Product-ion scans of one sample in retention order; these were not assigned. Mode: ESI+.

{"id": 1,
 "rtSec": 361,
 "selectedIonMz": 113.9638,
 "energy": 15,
 "m_z": [110.401],
 "rel": [100]}

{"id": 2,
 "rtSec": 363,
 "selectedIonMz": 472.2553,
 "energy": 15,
 "m_z": [472.256,213.968,135.081,273.328,184.072,295.187,202.084,351.234,405.226,389.075,311.980,464.966,173.996,227.107,391.254,178.080,209.133,313.021,270.219,299.086,199.080,367.247,359.165,67.055,199.154,439.161,466.708,282.984],
 "rel": [100,14,13,11,11,11,10,10,9,9,9,8,8,8,8,8,8,8,8,8,8,8,7,7,7,7,7,7]}

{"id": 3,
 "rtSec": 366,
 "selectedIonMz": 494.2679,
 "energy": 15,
 "m_z": [494.268],
 "rel": [100]}

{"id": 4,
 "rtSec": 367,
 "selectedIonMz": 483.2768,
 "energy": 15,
 "m_z": [131.083,128.064,287.143,91.053,273.166,129.068,183.148,148.002,133.084,227.141,243.128,119.085,172.120,179.034,161.131,174.013,451.240,148.008,145.093,303.141,92.056,271.053,117.068,206.007,211.755,268.999,170.110,269.194],
 "rel": [100,83,83,80,79,64,52,50,49,49,49,48,48,48,46,46,43,43,42,42,40,40,39,39,39,39,38,38]}

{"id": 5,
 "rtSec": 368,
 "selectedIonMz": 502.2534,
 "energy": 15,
 "m_z": [502.255,131.087,479.217,177.094,485.964,499.765,418.186,129.073,203.139,260.972,159.080,487.268,499.011,334.867,340.091,209.128,335.221,384.884,143.087,471.772,133.102,452.168,158.105,318.055,350.291,399.783,169.104,322.223],
 "rel": [100,54,36,32,32,32,29,29,28,28,27,26,26,24,22,22,22,22,21,21,20,20,19,19,19,18,17,17]}

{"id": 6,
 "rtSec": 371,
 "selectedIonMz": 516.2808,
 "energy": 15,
 "m_z": [516.281,462.267,81.110,126.022,78.006,499.522,461.264,505.746,487.993,195.834,320.122,343.190,353.952,451.814,480.478,105.072,352.768,507.897,231.164,76.072,463.267],
 "rel": [100,1,1,1,1,1,1,1,1,1,1,1,1,1,1,1,1,1,1,1,1]}

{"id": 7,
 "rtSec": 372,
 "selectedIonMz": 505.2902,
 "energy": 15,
 "m_z": [89.061,222.134,413.453,442.290,100.114,409.897,315.105,234.982,378.244,77.038,436.487,107.086,334.098,342.131,245.075,249.117,249.131,279.203,296.785,318.046,322.745,147.120,326.856,299.025,469.278,171.080,301.017,297.740],
 "rel": [100,95,85,83,78,78,77,72,72,70,68,68,67,67,65,65,65,65,65,65,65,63,63,62,62,60,60,58]}

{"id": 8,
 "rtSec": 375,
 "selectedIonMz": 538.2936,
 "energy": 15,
 "m_z": [538.294,148.004,82.966,88.903,501.311,51.031,124.145,399.964,484.248,85.982,54.913,69.987,499.306,497.398,149.990,341.832,231.067,445.960,493.301,469.393,103.859,259.111,512.378,270.154,243.792,301.844,468.753,472.967],
 "rel": [100,4,3,3,2,2,2,2,2,2,1,1,1,1,1,1,1,1,1,1,1,1,1,1,1,1,1,1]}

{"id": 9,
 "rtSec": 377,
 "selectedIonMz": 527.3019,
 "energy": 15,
 "m_z": [476.246,458.235,341.300,471.258,400.170,309.785,201.055,527.302,269.188,486.309,398.222,341.392,195.114,296.159,509.261,165.072,472.072,142.075,353.156,369.242,368.435,428.246,322.884,310.101,161.134,358.042,403.188,490.227],
 "rel": [100,49,37,37,36,36,33,33,32,32,29,28,26,25,25,25,25,24,24,23,23,23,22,21,21,21,21,21]}

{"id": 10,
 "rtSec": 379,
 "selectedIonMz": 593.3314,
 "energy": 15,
 "m_z": [344.172,593.331,343.165,345.176,285.159,468.248,469.253,470.260,271.144,346.179,286.163,225.139],
 "rel": [100,50,42,24,14,13,10,5,4,3,3,2]}

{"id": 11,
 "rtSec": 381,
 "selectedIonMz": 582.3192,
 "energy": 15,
 "m_z": [582.319,541.264,543.290,542.282,282.223,290.892,461.765,566.245,427.107,230.133,391.392,100.994,479.714,260.155,155.012,567.193,187.054,118.922,262.118,356.023,87.044,487.223,518.225,541.278,414.465,552.173,502.341,566.256],
 "rel": [100,12,9,9,6,6,6,6,6,5,5,5,5,5,5,5,5,5,5,5,4,4,4,4,4,4,4,4]}

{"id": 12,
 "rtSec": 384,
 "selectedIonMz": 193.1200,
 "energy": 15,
 "m_z": [90.039,105.125,185.129,115.057,94.101,87.877,93.947,128.973,82.036,159.203,75.923,53.001,190.830,136.070,56.046,64.007,87.055,79.049,178.076,81.936,191.049,74.035,136.938,57.982,59.984,82.909,61.896,107.020],
 "rel": [100,86,82,80,78,72,59,57,50,50,48,44,42,33,32,32,32,31,31,30,30,29,28,28,23,23,23,22]}

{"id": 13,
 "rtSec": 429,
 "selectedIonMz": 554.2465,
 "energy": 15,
 "m_z": [554.244,500.213,536.233,537.238,501.214,518.221,519.227,518.232,536.249,429.240,538.228,537.251,502.205,498.195,411.233,248.024,519.247,512.309,411.223,538.212,446.169,520.232,500.186,482.210,503.224,521.221,430.247,390.102],
 "rel": [100,45,35,16,12,10,10,8,5,5,3,3,3,3,2,2,2,2,2,2,2,2,2,2,1,1,1,1]}

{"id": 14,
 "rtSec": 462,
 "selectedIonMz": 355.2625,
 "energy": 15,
 "m_z": [355.262,213.165,239.181,131.086,147.117,107.085,119.086,145.100,143.085,185.131,133.101,105.071,93.070,254.204,171.117,159.118,128.062,91.055,211.149,109.103,169.100,241.197,183.118,209.136,245.157,259.172,157.103,227.179],
 "rel": [100,66,63,63,52,52,49,48,44,44,41,38,35,31,29,29,27,26,25,23,21,20,19,19,19,18,18,18]}

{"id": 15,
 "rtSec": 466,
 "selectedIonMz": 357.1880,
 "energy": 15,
 "m_z": [357.189,188.153,214.166,240.181,184.122,213.169,120.087,187.149,104.058,157.100,153.072,328.170,119.083,170.079,131.085,190.169,137.045,181.122,115.052,165.025,289.218,205.098,145.102,134.105,148.123,160.121,217.161,128.101],
 "rel": [100,42,42,35,34,32,32,29,28,27,27,27,27,25,24,23,23,22,20,20,20,19,19,18,18,18,18,17]}

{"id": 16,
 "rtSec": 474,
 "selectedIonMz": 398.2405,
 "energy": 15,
 "m_z": [398.241],
 "rel": [100]}

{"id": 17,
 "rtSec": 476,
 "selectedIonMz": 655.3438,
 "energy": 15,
 "m_z": [478.299,479.307,655.341,480.309,481.329,477.294,408.310,482.327,343.199,281.963,129.068,336.961,480.171,169.904,331.928,390.990,619.102,134.988,515.195,613.188,399.240,440.059,579.322,614.109,147.116,189.021,573.194,552.240],
 "rel": [100,97,77,29,29,26,6,5,4,4,4,4,3,3,3,3,3,3,3,3,3,3,3,3,3,3,3,3]}

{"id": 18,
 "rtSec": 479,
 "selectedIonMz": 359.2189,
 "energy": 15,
 "m_z": [359.221,105.072,286.847,117.072,169.102,131.086,79.056,206.942,197.134,119.085,171.115,226.177,149.023,196.127,341.208,142.078,107.085,236.121,304.126,181.092,189.005,144.876,124.083,193.051,347.120,189.130,323.033,257.061],
 "rel": [100,43,42,42,39,34,30,28,27,23,23,23,21,21,21,20,19,19,19,18,18,18,17,17,17,17,16,16]}

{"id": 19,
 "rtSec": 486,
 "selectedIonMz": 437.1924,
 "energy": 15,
 "m_z": [437.192,303.119],
 "rel": [100,1]}

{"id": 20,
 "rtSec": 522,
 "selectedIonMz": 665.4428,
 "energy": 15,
 "m_z": [665.442],
 "rel": [100]}

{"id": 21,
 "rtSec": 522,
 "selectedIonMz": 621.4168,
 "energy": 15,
 "m_z": [621.417],
 "rel": [100]}

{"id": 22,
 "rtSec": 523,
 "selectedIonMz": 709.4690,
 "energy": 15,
 "m_z": [709.469,184.074],
 "rel": [100,1]}

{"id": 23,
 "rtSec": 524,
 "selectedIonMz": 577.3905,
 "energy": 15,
 "m_z": [577.391],
 "rel": [100]}

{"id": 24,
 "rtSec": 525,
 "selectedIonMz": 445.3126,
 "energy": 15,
 "m_z": [445.313],
 "rel": [100]}

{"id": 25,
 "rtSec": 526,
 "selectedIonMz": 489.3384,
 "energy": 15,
 "m_z": [489.338],
 "rel": [100]}

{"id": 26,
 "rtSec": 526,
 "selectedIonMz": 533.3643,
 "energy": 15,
 "m_z": [533.365],
 "rel": [100]}

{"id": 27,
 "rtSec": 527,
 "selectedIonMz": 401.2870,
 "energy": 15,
 "m_z": [401.287],
 "rel": [100]}

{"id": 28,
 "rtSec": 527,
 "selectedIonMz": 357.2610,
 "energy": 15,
 "m_z": [357.261],
 "rel": [100]}

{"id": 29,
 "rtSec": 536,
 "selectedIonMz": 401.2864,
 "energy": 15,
 "m_z": [401.287,77.039,184.105,198.089,133.067,201.142,321.205,366.967,108.090,325.139,387.239,145.098,201.092,305.229,133.101,159.118,213.221,360.172,369.171,292.050,329.165],
 "rel": [100,3,3,3,3,2,2,2,2,2,1,1,1,1,1,1,1,1,1,1,1]}

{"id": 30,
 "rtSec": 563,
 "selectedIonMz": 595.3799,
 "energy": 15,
 "m_z": [595.380,184.075,313.273,455.368,86.096,185.076,524.363,520.205,509.264,538.215,499.354,454.460,471.306,538.300,146.983,147.122,153.090,241.215,334.107,472.307,67.017,217.057,395.188,537.296,538.201,329.261,363.000,350.158],
 "rel": [100,28,8,4,4,3,3,3,2,2,2,2,2,2,2,2,2,2,2,2,2,2,2,2,2,2,2,2]}

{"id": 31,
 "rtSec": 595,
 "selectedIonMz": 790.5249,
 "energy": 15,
 "m_z": [649.510,651.531,650.521,649.525,184.073,652.528,652.544,185.077,125.002,117.071,339.290,341.307,308.301,91.054,95.086,199.145,119.084,131.088,354.280,86.097,144.088,767.638,720.860,607.383,135.118,734.480,480.314,157.104],
 "rel": [100,87,67,62,44,19,14,9,6,5,5,5,4,4,4,4,4,4,4,4,3,3,3,3,3,3,3,3]}

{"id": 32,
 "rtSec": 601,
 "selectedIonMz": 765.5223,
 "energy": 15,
 "m_z": [625.517,623.499,624.504,339.289,626.511,626.523,627.525,627.546,330.277,131.087,340.293,91.054,184.072,105.071,341.304,203.180,117.071,145.103,93.071,121.101,765.520],
 "rel": [100,57,36,23,20,19,18,5,5,4,4,4,4,3,3,3,3,2,2,2,2]}

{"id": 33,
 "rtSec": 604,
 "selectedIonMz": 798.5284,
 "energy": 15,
 "m_z": [798.531,738.451,184.073,739.444,739.455,737.447,614.467,575.501,739.477,86.098,185.078,162.952,796.522,378.750,692.639,740.449,125.002,598.901,477.949,745.838,301.211,615.462,339.158,711.026,106.903,472.021,645.478,658.928],
 "rel": [100,90,61,34,18,13,8,8,8,7,6,6,6,5,5,4,4,4,4,4,4,4,3,3,3,3,3,3]}

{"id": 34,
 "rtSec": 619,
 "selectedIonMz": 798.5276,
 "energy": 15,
 "m_z": [798.526,738.452,739.453,184.073,796.522,737.443,740.444,86.097,614.459,162.956,737.458,740.463,576.507,796.542,185.079,575.498,615.447],
 "rel": [100,92,52,33,11,7,6,6,5,5,5,5,4,3,2,2,2]}

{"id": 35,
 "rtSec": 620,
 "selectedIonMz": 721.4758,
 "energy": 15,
 "m_z": [721.474,597.483,598.485,575.503,146.983,598.496,599.495,599.485,576.505,665.321,592.566,664.458,239.238,105.071,184.073,652.331,552.139,465.221,110.104,471.511,97.103,628.302,664.376,576.517,441.241,666.474,641.507,389.361],
 "rel": [100,86,30,27,22,20,8,7,5,3,3,3,3,3,3,2,2,2,2,2,2,2,2,2,2,2,2,2]}

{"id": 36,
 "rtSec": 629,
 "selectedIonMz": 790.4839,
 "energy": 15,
 "m_z": [651.529,649.512,652.536,650.518,184.073,184.078,648.501,780.533,652.546,125.002,185.076,186.136,747.492,723.443,86.096,463.219,184.066,159.121,492.884,164.009,745.477,341.299,731.509,339.289,747.476,341.311,629.539,650.449],
 "rel": [100,63,36,34,31,26,13,12,11,11,9,8,8,8,7,7,6,6,5,5,5,5,5,5,4,4,4,4]}

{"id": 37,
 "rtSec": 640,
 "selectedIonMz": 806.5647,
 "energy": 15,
 "m_z": [806.564,623.501,184.073,747.490,624.500,748.489,601.517,146.981,602.524,86.096,749.498,625.505,603.533,748.514,124.998,673.514,768.941,749.508,528.346,624.150,696.417,472.908,545.076,780.540,465.235,650.820,107.084,492.179],
 "rel": [100,54,35,34,26,21,13,10,8,5,4,4,4,3,2,2,1,1,1,1,1,1,1,1,1,1,1,1]}

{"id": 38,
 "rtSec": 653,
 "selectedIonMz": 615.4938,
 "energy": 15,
 "m_z": [615.493,359.250,588.448,359.241,264.267,335.253,366.334,581.376,324.768,358.236,567.005,384.448,477.697,545.493,57.043,506.393,327.274,338.269,313.271,471.034,609.684,187.143],
 "rel": [100,3,3,2,2,2,2,2,1,1,1,1,1,1,1,1,1,1,1,1,1,1]}

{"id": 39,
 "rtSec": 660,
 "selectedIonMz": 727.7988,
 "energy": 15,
 "m_z": [676.398,685.422,668.425,559.294,633.647,663.542,591.888,603.622,587.492,678.685,125.001,192.177,529.375,586.329,686.749,705.420,640.316,695.252,472.147,564.780,646.728,184.078,689.442,692.171,345.357,603.530,720.980,587.472],
 "rel": [100,52,51,49,49,49,47,46,44,43,41,41,37,37,37,37,34,32,30,30,30,27,27,27,25,24,24,23]}

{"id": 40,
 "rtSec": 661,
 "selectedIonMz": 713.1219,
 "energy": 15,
 "m_z": [575.497,692.084,313.265,683.072,194.836,691.092,697.383,594.843,660.476,576.506,313.973,686.291,431.277,347.217,573.497,631.971,683.369,415.892,447.339,580.493,441.408,86.097,476.856,602.498,456.330,635.755,427.472,448.270],
 "rel": [100,18,12,12,10,9,9,9,9,8,7,7,6,6,5,5,5,5,5,5,4,4,4,4,4,4,4,4]}

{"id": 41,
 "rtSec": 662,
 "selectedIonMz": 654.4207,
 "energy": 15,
 "m_z": [569.433,633.181,627.726,458.723,648.334,458.515,401.381,643.196,346.690,419.228,603.811,244.182,191.769,230.191,421.243,437.362,543.681,182.073,376.941,406.724,593.546,102.897,206.895,590.210,627.041,217.119,568.005,578.873],
 "rel": [100,85,68,63,63,62,56,55,50,50,50,49,47,46,46,45,45,44,44,43,43,42,42,42,41,39,39,39]}

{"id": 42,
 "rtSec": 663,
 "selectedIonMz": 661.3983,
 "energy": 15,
 "m_z": [661.393,641.400,661.405,423.238,595.768,184.076,638.705,573.847,657.282,184.070,173.070,656.780,500.259,640.466,377.217,73.065,386.750,88.047,510.671,81.023,136.063,445.453,499.355,363.338,521.419,426.272,188.103,226.179],
 "rel": [100,48,48,19,18,15,14,14,11,11,11,11,10,10,10,9,9,9,9,9,8,8,8,8,8,8,8,7]}

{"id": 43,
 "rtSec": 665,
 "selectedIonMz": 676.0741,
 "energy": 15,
 "m_z": [184.075,676.067,647.721,643.778,653.909,505.346,293.872,144.943,656.349,157.104,510.294,381.683,621.423,235.040,185.058,292.917,573.047,57.996],
 "rel": [100,66,62,50,50,44,42,40,40,39,27,26,26,23,22,18,18,16]}

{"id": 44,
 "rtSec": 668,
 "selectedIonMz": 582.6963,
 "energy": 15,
 "m_z": [582.695,518.489,261.769,156.108,461.678,89.060,462.461,343.033,494.585,539.982,522.509,356.258,331.177,512.430,574.503,80.065,457.915,548.023,421.248,530.293,519.329,133.088,552.583,298.976,335.096,344.709,572.688,541.298],
 "rel": [100,10,7,7,7,6,6,6,6,5,5,4,4,4,4,4,4,4,4,3,3,3,3,3,3,3,3,3]}

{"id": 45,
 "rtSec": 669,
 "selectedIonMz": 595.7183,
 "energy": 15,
 "m_z": [571.849,313.269,574.838,526.026,313.275,228.194,571.929,568.025,199.147,314.274,119.083,586.809,550.109,590.368,525.197,489.014],
 "rel": [100,91,74,62,61,53,48,45,39,33,32,32,29,29,24,21]}

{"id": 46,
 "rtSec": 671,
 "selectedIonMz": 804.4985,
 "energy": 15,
 "m_z": [804.497,184.074,747.485,623.507,623.493,774.504,624.513,747.503,758.492,393.426,623.483,601.519,693.686,791.565,275.022,387.048,447.025,682.032,745.476,797.015,185.085,572.185,552.978,761.477,602.327,703.351,346.955,748.505],
 "rel": [100,18,5,4,3,2,2,2,2,2,2,2,1,1,1,1,1,1,1,1,1,1,1,1,1,1,1,1]}

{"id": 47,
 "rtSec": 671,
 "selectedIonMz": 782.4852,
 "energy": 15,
 "m_z": [782.486,184.074,86.097,185.079,125.000],
 "rel": [100,75,6,3,3]}

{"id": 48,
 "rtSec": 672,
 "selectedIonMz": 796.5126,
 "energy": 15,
 "m_z": [184.074,796.517,613.481,737.447,125.002,86.096,185.079,762.012,738.449,527.245,737.517,670.905,654.545,309.283,621.737,780.546,104.106,756.482,673.520,317.717,761.967,406.780,615.199,673.085,448.111,157.100,656.461,737.535],
 "rel": [100,74,26,20,16,15,11,10,10,9,8,8,8,8,7,7,7,6,6,6,6,6,6,6,5,5,5,5]}

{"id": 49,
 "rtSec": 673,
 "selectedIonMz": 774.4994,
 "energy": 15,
 "m_z": [184.074,774.507,774.492,86.096,588.551,166.062,756.534,739.969,124.998,597.233,186.076,734.103,739.459,567.188,369.105,772.519,574.577,695.420,717.417,425.213,327.290],
 "rel": [100,67,56,18,6,5,4,4,3,3,3,3,3,3,3,3,2,2,2,2,2]}

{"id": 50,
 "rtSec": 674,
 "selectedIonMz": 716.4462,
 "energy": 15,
 "m_z": [716.447,575.503,576.498,575.491,576.510,115.955,509.401,453.464,700.963,577.516,652.590,638.189,604.425,622.278,671.881,329.664,488.818,390.040,543.275,643.074,687.468,594.821,505.211,658.166,632.586,95.087,448.359,599.328],
 "rel": [100,9,3,2,2,1,1,1,1,1,1,1,1,1,1,1,1,1,1,1,1,1,1,1,1,1,1,1]}

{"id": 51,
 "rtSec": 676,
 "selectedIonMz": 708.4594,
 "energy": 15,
 "m_z": [708.460,446.479,657.999,663.445,544.246,649.413,556.391,665.694,533.344,664.459,551.331,673.920,621.081,664.448,638.624,573.328,623.326,471.966,577.235,645.654,651.682,623.372,651.447,525.345,487.708,147.118,610.005,640.779],
 "rel": [100,4,2,2,2,2,1,1,1,1,1,1,1,1,1,1,1,1,1,1,1,1,1,1,1,1,1,1]}

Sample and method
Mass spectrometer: Waters SYNAPT G2-S
